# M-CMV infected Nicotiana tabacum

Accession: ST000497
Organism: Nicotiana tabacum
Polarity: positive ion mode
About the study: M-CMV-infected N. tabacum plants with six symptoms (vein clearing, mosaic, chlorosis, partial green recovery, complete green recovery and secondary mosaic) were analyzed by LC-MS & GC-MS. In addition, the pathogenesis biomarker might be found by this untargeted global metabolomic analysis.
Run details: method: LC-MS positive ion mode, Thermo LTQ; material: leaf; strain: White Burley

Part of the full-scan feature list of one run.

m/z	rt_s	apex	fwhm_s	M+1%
187.9	32	4.1e4	4	-
503.8	32	3.9e4	5	-
419.2	32	3.9e4	5	-
754.2	32	3.9e4	2	-
431.4	32	3.7e4	1	-
688.7	32	3.7e4	5	-
411.0	32	3.6e4	2	-
424.2	32	3.4e4	3	-
514.9	32	3.3e4	4	-
494.1	32	3.3e4	2	-
238.7	32	3.3e4	4	-
552.7	32	3.2e4	2	-
755.9	32	3.2e4	3	-
645.1	32	3.2e4	3	-
282.6	32	3.1e4	4	-
630.5	32	3.0e4	3	-
462.0	32	3.0e4	3	-
306.2	32	2.9e4	5	-
624.0	32	2.9e4	1	-
487.6	32	2.9e4	5	-
627.6	32	2.8e4	5	-
377.1	32	2.7e4	2	-
539.2	32	2.7e4	7	-
576.2	32	2.7e4	3	-
951.6	32	2.6e4	3	-
744.4	32	2.6e4	4	-
483.9	32	2.6e4	6	-
538.1	32	2.6e4	4	-
614.6	32	2.5e4	5	-
595.8	32	2.4e4	8	-
601.6	32	2.3e4	1	-
694.4	32	2.3e4	3	-
617.9	32	2.2e4	5	-
579.4	32	2.2e4	4	-
603.5	32	2.2e4	2	-
365.9	32	2.2e4	3	-
502.7	32	2.2e4	3	-
637.7	32	2.1e4	2	-
516.6	32	2.1e4	3	-
491.7	32	2.1e4	4	-
